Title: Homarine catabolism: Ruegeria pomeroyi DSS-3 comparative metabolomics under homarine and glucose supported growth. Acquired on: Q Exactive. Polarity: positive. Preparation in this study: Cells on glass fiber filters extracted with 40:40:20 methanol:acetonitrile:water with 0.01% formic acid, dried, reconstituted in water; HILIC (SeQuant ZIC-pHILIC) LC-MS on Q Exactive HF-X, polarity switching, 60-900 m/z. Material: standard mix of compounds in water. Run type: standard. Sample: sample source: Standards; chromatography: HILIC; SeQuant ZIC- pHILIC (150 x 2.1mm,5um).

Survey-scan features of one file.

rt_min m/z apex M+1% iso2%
5.11 133.076 3.9e4 - -
5.11 61.049 2.1e4 - -
5.11 222.112 2.0e4 - -
5.11 128.954 2.0e4 - -
5.11 222.149 1.9e4 - -
5.11 97.065 1.9e4 - -
5.11 150.091 1.7e4 - -
5.14 156.102 5.1e4 - -
5.14 94.046 3.2e4 - -
5.14 67.030 2.2e4 - -
5.14 182.118 1.9e4 - -
5.16 334.310 2.0e4 - -
5.16 158.081 1.8e4 - -
5.16 247.165 1.7e4 - -
5.16 186.185 1.6e4 - -
5.17 275.175 2.2e4 - -
5.17 120.056 1.5e4 - -
5.19 396.916 2.1e4 - -
5.20 228.232 2.7e4 - -
5.20 474.893 2.0e4 - -
5.20 218.212 1.7e4 - -
5.20 215.088 1.6e4 - -
5.20 229.191 1.5e4 - -
5.22 284.295 1.9e4 - -
5.22 176.139 1.9e4 - -
5.22 89.108 1.6e4 - -
5.22 94.053 1.6e4 - -
5.22 286.238 1.5e4 - -
5.23 100.076 1.5e5 - -
5.23 69.045 3.5e4 - -
5.23 105.069 1.5e4 - -
5.23 153.066 1.4e4 - -
5.25 154.044 1.8e4 - -
5.25 209.154 1.7e4 - -
5.27 124.076 2.1e4 - -
5.27 140.107 1.9e4 - -
5.27 237.196 1.6e4 - -
5.28 186.222 2.0e4 - -
5.28 153.102 1.5e4 - -
5.28 228.123 1.4e4 - -
5.31 140.082 1.7e5 - -
5.31 87.092 1.7e5 - -
5.31 122.071 1.5e5 - -
5.31 151.097 1.2e5 - -
5.31 154.097 1.1e5 - -
5.31 136.087 9.7e4 - -
5.31 145.097 8.5e4 - -
5.31 84.056 8.3e4 - -
5.31 117.066 8.2e4 - -
5.31 99.067 6.7e4 - -
5.31 139.097 5.9e4 - -
5.31 128.082 5.7e4 - -
5.31 152.082 5.7e4 - -
5.31 149.082 5.6e4 - -
5.31 156.077 5.4e4 - -
5.31 115.087 5.4e4 - -
5.31 126.103 5.2e4 - -
5.31 100.051 4.7e4 - -
5.31 150.103 4.3e4 - -
5.31 153.077 2.9e4 - -
5.31 138.102 2.7e4 - -
5.31 144.077 2.7e4 - -
5.31 204.124 2.6e4 - -
5.31 176.092 2.5e4 - -
5.31 148.087 2.5e4 - -
5.31 129.102 2.4e4 - -
5.31 157.097 2.2e4 - -
5.31 114.055 2.1e4 - -
5.31 85.040 2.0e4 - -
5.31 141.102 1.7e4 - -
5.31 257.150 1.7e4 - -
5.31 233.113 1.7e4 - -
5.31 139.087 1.6e4 - -
5.33 195.088 2.8e4 - -
5.33 302.147 1.5e4 - -
5.34 65.027 2.1e4 - -
5.34 343.153 1.5e4 - -
5.36 186.113 1.8e4 - -
5.36 159.076 1.7e4 - -
5.39 154.086 2.2e4 - -
5.39 330.264 1.6e4 - -
5.39 148.095 1.5e4 - -
5.41 60.065 1.4e5 - -
5.41 86.097 1.9e4 - -
5.41 142.117 1.8e4 - -
5.41 218.212 1.6e4 - -
5.42 96.056 3.1e4 - -
5.42 120.056 1.9e4 - -
5.42 149.060 1.9e4 - -
5.42 405.200 1.6e4 - -
5.42 84.081 1.6e4 - -
5.45 226.053 2.4e4 - -
5.45 187.144 1.8e4 - -
5.45 286.212 1.6e4 - -
5.47 91.051 7.3e4 - -
5.47 259.147 2.2e4 - -
5.47 162.009 1.7e4 - -
5.47 244.191 1.7e4 - -
5.48 112.062 6.1e4 - -
5.48 554.232 1.5e4 - -
5.50 316.188 5.6e4 - -
5.50 185.128 1.8e4 - -
5.50 176.143 1.5e4 - -
5.52 261.121 1.3e5 - -
5.52 142.086 2.2e4 - -
5.52 311.233 2.1e4 - -
5.52 97.065 2.0e4 - -
5.52 174.185 1.6e4 - -
5.52 194.154 1.5e4 - -
5.53 94.066 1.3e5 - -
5.53 137.107 3.7e4 - -
5.53 133.063 2.8e4 - -
5.53 360.180 1.7e4 - -
5.53 120.091 1.6e4 - -
5.53 468.389 1.5e4 - -
5.55 146.081 2.3e4 - -
5.55 563.129 1.9e4 - -
5.55 340.348 1.5e4 - -
5.55 80.027 1.4e4 - -
5.56 90.055 3.7e4 - -
5.56 245.095 2.0e4 - -
5.56 302.148 1.5e4 - -
5.58 386.067 3.6e4 - -
5.58 115.095 2.5e4 - -
5.58 262.124 2.1e4 - -
5.58 430.019 2.0e4 - -
5.58 182.048 2.0e4 - -
5.58 398.374 1.7e4 - -
5.58 295.210 1.7e4 - -
5.59 140.082 1.2e5 - -
5.59 103.087 8.6e4 - -
5.59 84.056 7.7e4 - -
5.59 117.066 7.3e4 - -
5.59 145.097 6.1e4 - -
5.59 89.072 5.2e4 - -
5.59 136.087 4.6e4 - -
5.59 115.087 4.3e4 - -
5.59 139.087 3.3e4 - -
5.59 104.037 2.8e4 - -
5.59 153.077 2.5e4 - -
5.59 99.092 2.5e4 - -
5.59 126.055 2.5e4 - -
5.59 475.297 2.2e4 - -
5.59 84.045 2.1e4 - -
5.59 168.123 2.0e4 - -
5.59 141.066 1.8e4 - -
5.59 137.071 1.8e4 - -
5.59 210.058 1.7e4 - -
5.59 371.363 1.7e4 - -
5.59 119.084 1.6e4 - -
5.62 113.046 3.5e4 - -
5.62 316.285 2.7e4 - -
5.64 236.073 3.2e4 - -
5.64 76.076 2.3e4 - -
5.64 645.152 2.3e4 - -
5.64 424.363 1.9e4 - -
5.64 237.196 1.7e4 - -
5.64 217.089 1.5e4 - -
5.64 250.178 1.5e4 - -
5.66 186.185 2.1e4 - -
5.66 89.035 1.8e4 - -
5.67 171.138 3.1e4 - -
5.67 168.066 2.8e4 - -
5.67 117.103 1.8e4 - -
5.69 162.014 3.2e4 - -
5.69 130.061 2.5e4 - -
5.69 131.118 1.8e4 - -
5.69 121.089 1.8e4 - -
5.70 115.050 2.3e4 - -
5.70 367.332 2.1e4 - -
5.70 106.065 1.5e4 - -
5.72 371.327 2.3e4 - -
5.72 213.093 2.1e4 - -
5.73 76.040 5.7e4 - -
5.73 98.060 2.6e4 - -
5.73 65.027 2.0e4 - -
5.75 179.162 3.6e4 - -
5.75 133.064 3.2e4 - -
5.75 257.150 2.5e4 - -
5.75 149.060 2.2e4 - -
5.76 123.092 1.6e5 - -
5.76 163.061 7.1e4 - -
5.76 342.202 4.6e4 - -
5.76 306.181 2.6e4 - -
5.78 118.050 7.8e4 - -
5.78 69.045 3.9e4 - -
5.78 329.280 3.4e4 - -
5.78 285.098 2.7e4 - -
5.79 138.477 4.3e4 - -
5.81 84.064 1.5e5 - -
5.81 274.274 5.8e4 - -
5.81 226.159 5.5e4 - -
5.81 385.074 4.8e4 - -
5.81 527.188 4.5e4 - -
5.81 67.042 4.0e4 - -
5.81 420.332 3.8e4 - -
5.81 147.080 3.4e4 - -
5.82 106.087 1.2e5 - -
5.82 371.086 9.8e4 - -
5.82 179.126 3.3e4 - -
5.84 125.071 9.3e4 - -
5.84 137.115 6.9e4 - -
5.84 313.143 5.0e4 - -
5.85 97.076 1.7e5 - -
5.85 140.082 1.4e5 - -
5.85 110.072 1.4e5 - -
5.85 124.087 1.2e5 - -
5.85 151.097 1.1e5 - -
5.85 136.087 8.7e4 - -
5.85 623.170 7.3e4 - -
5.88 123.081 4.8e4 - -
5.90 659.112 7.5e4 - -
5.90 352.171 5.5e4 - -
5.90 93.045 4.6e4 - -
5.91 610.214 5.9e4 - -
5.93 332.064 6.4e4 - -
5.96 127.072 1.2e5 - -
5.96 143.081 8.1e4 - -
5.96 137.107 3.9e4 - -
5.98 137.634 1.0e5 - -
5.98 138.477 1.0e5 - -
5.98 79.042 5.1e4 - -
5.99 95.024 1.7e5 - -
5.99 138.086 1.1e5 - -
5.99 160.037 7.1e4 - -
5.99 296.123 6.8e4 - -
6.01 138.025 1.3e5 - -
6.01 467.107 9.6e4 - -
6.02 170.970 1.1e5 - -
6.02 133.076 5.8e4 - -
6.04 91.030 1.2e5 - -
6.04 478.040 9.3e4 - -
6.04 126.435 4.8e4 - -
6.05 275.103 1.3e5 - -
6.05 197.106 7.3e4 - -
6.05 212.143 6.8e4 - -
6.07 126.141 1.1e5 - -
6.07 455.119 9.2e4 - -
6.07 343.295 8.3e4 - -
6.08 123.092 1.6e5 - -
6.08 337.154 1.0e5 - -
6.08 60.058 9.7e4 - -
6.08 294.206 9.4e4 - -
6.08 137.116 6.3e4 - -
6.08 123.902 5.6e4 - -
6.10 112.051 7.8e4 - -
6.11 226.812 8.0e4 - -
6.11 290.269 7.5e4 - -
6.11 245.077 7.0e4 - -
6.11 151.097 5.5e4 - -
6.13 138.091 1.3e5 - -
6.13 138.084 1.2e5 - -
6.13 78.034 8.0e4 - -
6.13 64.016 6.1e4 - -
6.13 364.198 6.1e4 - -
6.13 91.055 4.8e4 - -
6.14 93.058 1.3e5 - -
6.14 267.059 1.0e5 - -
6.14 170.118 8.6e4 - -
6.14 102.092 7.0e4 - -
6.14 332.064 7.0e4 - -
6.14 302.065 6.3e4 - -
6.16 167.093 1.7e5 - -
6.16 198.149 6.3e4 - -
6.19 113.035 1.5e5 - -
6.19 313.176 4.6e4 - -
6.21 184.119 1.6e5 - -
6.21 150.066 9.2e4 - -
6.21 108.081 7.8e4 - -
6.22 128.073 1.2e5 - -
6.22 126.040 8.2e4 - -
6.22 415.039 7.5e4 - -
6.24 253.131 1.3e5 - -
6.24 106.053 4.6e4 - -
6.25 313.143 6.2e4 - -
6.25 168.065 4.8e4 - -
6.27 125.699 6.4e4 - -
6.27 75.100 6.0e4 - -
6.27 126.435 5.3e4 - -
6.28 66.035 3.5e4 - -
6.30 123.081 4.5e4 - -
6.31 139.123 2.9e4 - -
6.33 536.165 4.9e4 - -
6.33 142.123 3.2e4 - -
6.34 279.159 3.9e4 - -
6.34 244.264 3.9e4 - -
6.34 398.185 2.3e4 - -
6.36 212.143 5.0e4 - -
6.38 466.098 1.2e5 - -
6.38 70.066 6.5e4 - -
6.38 464.081 4.6e4 - -
6.38 84.058 3.6e4 - -
6.38 120.056 2.3e4 - -
6.39 118.123 5.8e4 - -
6.39 137.131 4.1e4 - -
6.39 109.102 3.0e4 - -
6.39 65.027 2.6e4 - -
6.39 186.944 2.3e4 - -
6.41 156.102 5.2e4 - -
6.41 198.185 4.2e4 - -
6.41 104.037 3.2e4 - -
6.41 493.327 1.9e4 - -
6.42 123.092 1.4e5 - -
6.42 474.380 4.4e4 - -
6.42 162.128 2.3e4 - -
6.44 119.035 1.0e5 - -
6.44 339.264 4.4e4 - -
6.44 430.157 3.0e4 - -
6.44 164.136 2.8e4 - -
6.44 213.094 2.3e4 - -
6.45 115.095 2.3e4 - -
6.45 61.048 2.2e4 - -
6.47 243.207 2.9e4 - -
6.48 288.290 3.1e4 - -
6.48 96.081 3.0e4 - -
6.48 155.118 2.9e4 - -
6.48 680.480 2.8e4 - -
6.48 332.185 2.4e4 - -
6.48 156.138 1.8e4 - -
6.48 334.310 1.7e4 - -
6.50 115.087 1.6e5 - -
6.50 196.108 1.4e5 - -
6.50 143.081 7.2e4 - -
6.50 99.092 5.5e4 - -
6.50 91.055 4.1e4 - -
6.50 256.263 3.6e4 - -
6.50 97.065 2.4e4 - -
6.50 72.045 2.3e4 - -
6.51 120.081 1.9e4 - -
6.53 185.128 2.5e4 - -
6.53 162.009 2.1e4 - -
6.55 156.077 1.6e5 - -
6.55 167.093 1.6e5 - -
6.55 206.103 1.5e5 - -
6.55 109.076 1.4e5 - -
6.55 128.082 1.4e5 - -
6.55 138.066 1.4e5 - -
6.55 198.099 1.4e5 - -
6.55 114.066 1.3e5 - -
6.55 111.056 1.3e5 - -
6.55 210.135 1.1e5 - -
6.55 153.077 1.0e5 - -
6.55 195.088 9.7e4 - -
6.55 232.119 9.7e4 - -
6.55 100.051 9.5e4 - -
6.55 195.099 8.9e4 - -
6.55 204.124 8.9e4 - -
6.55 195.123 8.0e4 - -
6.55 111.067 7.1e4 - -
6.55 96.056 7.0e4 - -
6.55 154.072 5.8e4 - -
6.55 107.061 5.5e4 - -
6.55 157.097 5.3e4 - -
6.55 117.103 5.1e4 - -
6.55 141.066 5.0e4 - -
6.55 307.151 4.6e4 - -
6.55 170.129 2.7e4 - -
6.55 269.137 2.5e4 - -
6.55 217.108 2.4e4 - -
6.56 137.016 3.4e4 - -
6.56 160.062 2.6e4 - -
6.56 392.287 2.2e4 - -
6.56 179.076 1.8e4 - -
6.58 269.144 1.3e5 - -
6.58 110.035 1.1e5 - -
6.58 94.040 5.2e4 - -
6.58 336.326 3.6e4 - -
6.58 311.040 2.8e4 - -
6.58 211.169 2.4e4 - -
6.58 278.211 2.0e4 - -
6.59 183.107 6.2e4 - -
6.59 160.025 4.2e4 - -
6.59 136.630 4.0e4 - -
6.59 137.464 4.0e4 - -
6.59 133.064 3.3e4 - -
6.59 134.096 2.9e4 - -
6.61 192.175 2.8e4 - -
6.61 188.128 2.1e4 - -
6.61 89.108 2.1e4 - -
6.61 213.094 2.0e4 - -
6.61 275.175 1.9e4 - -
6.61 199.181 1.9e4 - -
6.61 65.027 1.8e4 - -
6.61 124.076 1.7e4 - -
6.61 123.900 1.5e4 - -
6.62 315.301 6.3e4 - -
6.62 193.134 3.0e4 - -
6.62 181.010 2.9e4 - -
6.62 330.264 2.5e4 - -
6.64 149.060 3.0e4 - -
6.64 85.051 1.9e4 - -
6.65 102.128 2.8e4 - -
6.65 396.395 2.8e4 - -
6.65 136.022 2.3e4 - -
6.65 391.960 2.2e4 - -
6.65 186.222 2.1e4 - -
6.65 154.123 2.1e4 - -
6.65 397.159 1.9e4 - -
6.65 134.109 1.8e4 - -
6.67 154.086 3.5e4 - -
